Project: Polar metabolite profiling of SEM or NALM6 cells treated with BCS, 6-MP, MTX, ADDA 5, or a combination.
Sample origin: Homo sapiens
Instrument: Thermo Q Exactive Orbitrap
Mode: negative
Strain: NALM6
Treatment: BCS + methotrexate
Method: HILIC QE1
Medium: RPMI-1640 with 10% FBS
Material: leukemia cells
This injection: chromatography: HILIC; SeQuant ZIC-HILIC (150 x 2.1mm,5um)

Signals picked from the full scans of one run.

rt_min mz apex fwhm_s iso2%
7.01 353.054 1.7e6 7 -
7.01 333.028 1.7e6 3 -
7.01 262.057 1.6e6 8 -
7.01 277.057 1.6e6 8 -
7.01 316.068 1.3e6 7 -
7.01 337.042 1.3e6 4 -
7.01 350.042 1.3e6 3 -
7.01 197.977 1.2e6 8 -
7.01 273.073 1.2e6 7 -
7.01 303.035 1.1e6 5 79
7.01 302.052 1.1e6 8 -
7.01 275.042 9.0e5 6 -
7.01 684.958 8.9e5 6 27
7.01 380.987 8.4e5 7 -
7.01 235.046 8.3e5 7 -
7.01 319.048 7.8e5 3 -
7.01 332.032 7.8e5 3 -
7.01 465.070 7.3e5 3 -
7.01 114.986 7.2e5 11 -
7.01 449.106 7.0e5 5 -
7.01 380.053 6.7e5 5 -
7.01 383.969 6.5e5 3 -
7.01 170.046 6.3e5 13 -
7.01 275.003 6.2e5 7 -
7.01 322.047 6.0e5 6 -
7.01 144.031 5.9e5 14 -
7.01 380.065 5.7e5 4 -
7.01 245.031 5.4e5 7 -
7.01 353.090 5.3e5 3 -
7.01 108.004 5.3e5 11 -
7.01 405.068 5.2e5 4 -
7.01 352.058 5.0e5 5 -
7.01 170.484 4.8e5 8 -
7.01 214.985 4.7e5 5 -
7.01 252.980 4.6e5 6 -
7.01 267.009 4.2e5 6 -
7.06 71.014 2.8e6 11 -
7.06 145.008 2.4e6 13 -
7.06 247.046 1.2e6 3 -
7.06 197.997 9.9e5 10 -
7.06 145.026 9.7e5 10 -
7.06 160.025 9.3e5 11 -
7.06 316.036 7.9e5 8 -
7.06 307.031 7.9e5 8 -
7.06 275.980 6.7e5 3 -
7.06 200.998 6.6e5 24 -
7.06 466.086 6.2e5 3 -
7.06 403.897 5.8e5 3 -
7.06 276.073 5.8e5 3 -
7.06 303.975 5.7e5 3 -
7.06 139.999 5.1e5 11 -
7.06 251.988 4.5e5 4 -
7.14 250.985 3.2e6 3 -
7.14 259.978 1.8e6 3 -
7.14 292.040 1.4e6 3 -
7.14 281.052 8.9e5 3 -
7.14 230.067 6.6e5 3 -
7.14 292.068 6.4e5 3 -
7.19 145.019 6.7e6 19 -
7.19 317.032 6.7e6 3 7
7.19 391.034 6.6e6 4 -
7.19 99.009 5.8e6 21 -
7.19 307.048 5.8e6 3 -
7.19 94.981 5.8e6 10 -
7.19 299.022 4.7e6 4 -
7.19 249.062 4.6e6 4 -
7.19 382.966 4.5e6 4 8
7.19 309.047 4.5e6 4 -
7.19 351.038 4.0e6 4 -
7.19 289.038 3.7e6 4 -
7.19 379.033 3.7e6 4 1
7.19 362.042 3.7e6 4 -
7.19 334.047 3.4e6 4 -
7.19 313.018 3.3e6 4 -
7.19 333.028 3.1e6 3 -
7.19 344.031 3.0e6 4 -
7.19 335.017 3.0e6 4 -
7.19 222.992 2.2e6 3 -
7.19 229.977 2.1e6 5 -
7.19 337.058 1.9e6 4 -
7.19 316.036 1.9e6 4 -
7.19 323.043 1.8e6 4 -
7.19 277.057 1.8e6 4 -
7.19 247.046 1.6e6 4 -
7.19 381.049 1.6e6 4 -
7.19 361.023 1.6e6 3 -
7.19 279.053 1.6e6 4 -
7.19 364.991 1.6e6 5 -
7.19 323.063 1.5e6 4 -
7.19 315.017 1.4e6 5 -
7.19 249.026 1.4e6 6 -
7.19 308.099 1.3e6 8 -
7.19 426.938 1.3e6 4 -
7.19 297.006 1.3e6 3 -
7.19 283.988 1.3e6 4 -
7.19 321.047 1.3e6 4 -
7.19 229.959 1.2e6 4 -
7.19 314.021 1.2e6 3 -
7.19 353.054 1.2e6 5 -
7.19 316.068 1.2e6 4 -
7.19 231.051 1.2e6 8 -
7.19 298.026 1.1e6 4 -
7.19 230.067 1.0e6 4 -
7.19 276.988 1.0e6 4 -
7.19 332.031 1.0e6 3 -
7.19 235.046 9.5e5 6 -
7.19 306.052 9.2e5 6 -
7.19 355.052 8.8e5 4 -
7.19 288.042 8.5e5 5 -
7.19 302.052 8.3e5 6 -
7.19 134.047 8.0e5 6 -
7.19 375.999 7.7e5 6 -
7.19 291.084 7.1e5 4 -
7.19 275.041 7.1e5 6 -
7.19 291.975 7.0e5 4 -
7.19 273.073 7.0e5 4 -
7.19 289.021 6.7e5 4 -
7.19 328.992 6.5e5 4 -
7.19 293.052 6.4e5 4 -
7.19 91.727 6.3e5 6 -
7.19 283.265 6.3e5 4 -
7.19 337.014 6.3e5 5 -
7.19 349.023 6.2e5 4 -
7.19 367.033 6.1e5 5 -
7.19 274.057 5.7e5 6 -
7.19 241.047 5.6e5 5 -
7.19 245.031 5.5e5 4 -
7.19 586.993 5.2e5 5 -
7.19 301.038 5.1e5 5 -
7.19 360.038 4.9e5 5 -
7.19 362.053 4.9e5 5 -
7.19 358.039 4.9e5 5 -
7.19 359.024 4.6e5 4 -
7.19 373.965 4.6e5 5 -
7.19 303.036 4.5e5 4 -
7.19 540.988 4.3e5 5 -
7.19 377.000 4.2e5 6 -
7.22 226.997 3.0e6 7 -
7.22 305.016 2.8e6 5 -
7.22 362.994 1.3e6 4 -
7.22 350.976 1.2e6 6 -
7.22 281.052 1.1e6 5 -
7.22 228.994 1.1e6 5 -
7.22 378.037 8.4e5 8 -
7.22 275.014 7.7e5 4 -
7.22 226.013 6.1e5 5 -
7.22 263.041 5.6e5 5 -
7.22 233.067 5.6e5 5 -
7.22 229.986 5.3e5 5 -
7.22 229.036 4.9e5 6 -
7.22 275.980 4.3e5 5 -
7.22 395.009 4.3e5 3 -
7.22 352.972 4.2e5 5 -
7.27 306.986 6.6e6 3 -
7.27 257.982 5.4e6 3 -
7.27 365.993 5.4e6 3 -
7.27 337.042 5.3e6 6 -
7.27 299.022 2.2e6 3 -
7.27 231.063 1.7e6 4 -
7.27 229.977 9.0e5 3 -
7.27 392.037 7.9e5 4 -
7.27 439.149 6.4e5 4 -
7.33 242.080 3.4e6 3 -
7.38 292.073 6.6e6 5 -
7.38 231.062 3.4e6 10 20
7.38 337.059 2.7e6 4 -
7.38 390.037 2.4e6 4 -
7.38 379.033 2.3e6 5 -
7.38 341.976 2.2e6 3 -
7.38 402.118 2.2e6 6 -
7.38 353.054 2.1e6 5 -
7.38 249.062 2.1e6 4 -
7.38 319.048 1.7e6 4 -
7.38 364.991 1.4e6 4 -
7.38 283.988 1.3e6 4 -
7.38 277.057 1.2e6 3 -
7.38 307.989 1.2e6 4 -
7.38 247.046 1.1e6 4 -
7.38 140.983 1.1e6 29 -
7.38 309.047 1.1e6 4 -
7.38 348.058 9.4e5 4 -
7.38 261.062 9.0e5 4 -
7.38 409.044 8.9e5 4 -
7.38 124.988 7.6e5 32 -
7.38 307.031 7.6e5 5 -
7.38 361.023 7.6e5 5 -
7.38 275.041 7.5e5 5 -
7.38 269.880 7.2e5 5 -
7.38 226.013 7.0e5 5 -
7.38 378.037 6.8e5 4 -
7.38 136.040 6.7e5 11 -
7.38 336.063 6.7e5 5 -
7.38 172.025 6.6e5 8 -
7.38 367.059 6.4e5 5 -
7.38 137.036 5.9e5 6 -
7.38 275.014 5.8e5 5 -
7.38 198.004 5.7e5 10 -
7.38 318.052 5.3e5 5 -
7.38 448.123 5.1e5 5 -
7.38 140.036 5.1e5 6 -
7.38 438.094 4.4e5 5 -
7.38 301.038 4.2e5 5 -
7.41 130.051 1.0e6 8 -
7.41 178.975 8.4e5 6 -
7.41 184.025 7.6e5 8 -
7.41 126.020 5.5e5 11 -
7.41 245.972 4.6e5 3 -
7.46 99.009 5.7e6 10 -
7.46 214.997 5.5e6 6 -
7.46 341.975 3.9e6 3 -
7.46 158.994 3.6e6 8 -
7.46 85.030 2.7e6 8 -
7.46 98.967 2.7e6 8 -
7.46 216.993 2.0e6 6 -
7.46 309.047 1.7e6 4 -
7.46 305.015 1.7e6 3 -
7.46 118.051 1.7e6 16 -
7.46 92.928 1.2e6 6 -
7.46 88.040 1.1e6 5 -
7.46 226.013 1.0e6 3 -
7.46 307.031 9.2e5 4 -
7.46 130.062 8.6e5 6 -
7.46 94.925 7.7e5 5 -
7.46 286.003 7.2e5 9 -
7.46 281.052 5.2e5 5 -
7.46 245.972 4.2e5 4 -
7.49 144.002 7.1e5 22 -
7.49 273.073 6.9e5 4 -
7.52 191.037 4.5e5 14 -
7.54 311.063 7.0e6 3 -
7.54 337.042 5.9e6 3 -
7.54 382.966 5.7e6 4 -
7.54 364.058 5.4e6 4 -
7.54 291.036 5.0e6 3 -
7.54 383.047 3.1e6 4 -
7.54 145.022 3.1e6 6 -
7.54 125.025 2.8e6 16 -
7.54 337.059 2.5e6 3 -
7.54 231.051 2.0e6 3 -
7.54 130.981 2.0e6 13 -
7.54 294.070 1.9e6 4 -
7.54 195.051 1.9e6 10 -
7.54 215.056 1.8e6 16 -
7.54 155.035 1.7e6 10 -
7.54 319.048 1.6e6 5 -
7.54 199.805 1.5e6 13 -
7.54 291.073 1.5e6 5 -
7.54 233.067 1.3e6 4 -
7.54 506.982 1.3e6 4 -
7.54 185.004 1.2e6 22 -
7.54 323.063 1.2e6 5 -
7.54 141.031 1.2e6 19 -
7.54 484.020 1.2e6 11 -
7.54 143.035 1.1e6 13 -
7.54 305.052 1.1e6 5 -
7.54 562.954 1.1e6 5 -
7.54 283.988 1.0e6 3 -
7.54 357.069 9.5e5 4 -
7.54 142.015 9.5e5 24 -
7.54 235.046 9.1e5 5 -
7.54 229.976 8.8e5 5 -
7.54 273.073 8.8e5 3 -
7.54 243.083 7.5e5 4 -
7.54 331.089 7.4e5 4 -
7.54 228.000 6.7e5 4 -
7.54 336.063 6.0e5 5 -
7.54 391.089 5.9e5 5 -
7.54 153.019 5.9e5 13 -
7.54 422.144 5.8e5 9 -
7.54 586.993 5.8e5 14 -
7.54 307.031 5.7e5 5 -
7.54 371.047 5.7e5 4 -
7.54 451.091 5.3e5 5 -
7.54 237.062 5.2e5 8 -
7.54 138.002 5.0e5 6 -
7.54 325.042 4.7e5 5 -
7.54 229.036 4.6e5 5 -
7.54 294.083 4.4e5 5 -
7.57 362.994 5.5e5 8 -
7.62 152.996 1.2e6 13 -
7.62 422.144 6.4e5 3 -
7.62 164.057 4.2e5 10 -
7.65 343.043 5.5e6 11 4
7.65 183.007 3.4e6 18 -
7.65 228.994 3.3e6 8 -
7.65 98.967 3.1e6 8 -
7.65 208.986 3.1e6 26 44
7.65 353.054 2.9e6 8 -
7.65 139.985 2.8e6 10 -
7.65 346.056 2.5e6 8 -
7.65 215.033 2.3e6 26 -
7.65 320.063 2.2e6 11 2
7.65 117.019 1.9e6 29 -
7.65 249.062 1.7e6 8 -
7.65 247.046 1.7e6 8 -
7.65 335.044 1.5e6 7 -
7.65 169.062 1.4e6 8 -
7.65 179.020 1.3e6 6 -
7.65 309.064 1.3e6 8 -
7.65 439.091 1.1e6 8 -
7.65 226.013 1.1e6 8 -
7.65 307.031 1.1e6 3 -
7.65 383.065 9.8e5 11 -
7.65 698.081 9.7e5 11 41
7.65 276.073 9.6e5 8 -
7.65 379.034 9.4e5 8 12
7.65 402.014 9.4e5 6 -
7.65 426.938 8.6e5 6 -
7.65 222.999 8.5e5 5 -
7.65 88.041 8.5e5 8 -
7.65 352.058 8.2e5 5 -
7.65 141.020 8.1e5 14 -
7.65 383.969 7.4e5 8 -
7.65 308.982 7.3e5 7 -
7.65 271.058 7.3e5 8 27
7.65 576.032 6.8e5 6 35
7.65 166.015 6.7e5 42 -
7.65 230.067 6.5e5 8 -
7.65 217.030 6.5e5 13 -
7.65 345.028 6.3e5 5 -
7.65 291.084 6.2e5 6 -
7.65 83.014 6.0e5 10 -
7.65 172.025 5.9e5 18 -
7.65 133.041 5.9e5 11 -
7.65 206.031 5.7e5 13 -
7.65 145.005 5.7e5 6 -
7.65 275.041 5.6e5 8 -
7.65 349.998 5.5e5 6 -
7.65 198.004 5.4e5 16 -
7.65 185.987 5.3e5 19 -
7.65 162.987 5.3e5 11 -
7.65 165.031 5.2e5 8 -
7.65 83.025 5.1e5 24 -
7.65 275.014 5.1e5 14 -
7.65 168.984 4.9e5 16 -
7.65 251.078 4.9e5 4 -
7.65 244.023 4.8e5 6 -
7.65 201.018 4.7e5 6 -
7.65 332.076 4.6e5 11 -
7.65 171.007 4.6e5 10 -
7.65 308.068 4.4e5 5 -
7.65 280.973 4.4e5 5 -
7.65 351.038 4.3e5 8 -
7.65 438.095 4.2e5 5 -
7.68 168.013 5.6e6 13 -
7.68 540.055 1.6e6 18 -
7.68 151.051 9.7e5 13 -
7.68 152.989 7.8e5 19 -
7.68 155.993 5.6e5 16 -
7.68 334.078 5.5e5 10 -
7.68 193.036 5.2e5 10 -
7.68 200.998 4.5e5 39 -
7.70 255.993 1.3e6 10 -
7.73 149.036 1.1e6 11 -
7.76 257.982 3.9e6 13 -
7.76 435.079 1.6e6 13 -
7.76 184.992 4.9e5 8 -
7.78 153.031 5.0e5 27 -
7.81 662.104 1.5e6 12 -
7.86 257.982 7.0e6 3 -
7.86 226.997 6.5e6 3 36
7.86 245.031 5.4e6 4 -
7.86 151.004 5.3e6 10 -
7.86 331.072 5.1e6 4 -
7.86 382.966 5.1e6 4 -
7.86 217.047 4.5e6 10 -
7.86 383.986 4.2e6 4 7
7.86 349.059 3.7e6 4 -
7.86 435.079 2.6e6 6 -
7.86 317.033 2.5e6 4 -
7.86 374.042 2.4e6 4 -
7.86 337.042 2.2e6 4 -
7.86 391.034 2.0e6 5 -
7.86 335.017 2.0e6 4 -
7.86 368.056 1.9e6 4 -
7.86 249.062 1.8e6 4 -
7.86 335.063 1.7e6 8 -
7.86 106.996 1.6e6 10 -
7.86 247.046 1.5e6 4 -
7.86 364.991 1.4e6 4 -
7.86 278.999 1.4e6 5 -
7.86 363.038 1.4e6 7 -
7.86 261.062 1.4e6 4 -
7.86 409.099 1.3e6 5 -
7.86 277.057 1.2e6 4 -
7.86 266.089 1.1e6 7 -
7.86 347.043 1.1e6 7 -
7.86 345.028 1.1e6 5 -
7.86 333.028 1.0e6 5 -
7.86 281.471 1.0e6 4 -
7.86 276.988 9.6e5 8 -
7.86 426.938 9.6e5 7 -
7.86 231.062 9.5e5 8 -
7.86 348.063 9.4e5 5 -
7.86 232.984 9.2e5 5 -
7.86 235.046 8.9e5 4 -
7.86 263.041 8.3e5 7 -
7.86 302.052 8.0e5 5 -
7.86 229.977 7.8e5 4 -
7.86 230.067 7.8e5 4 -
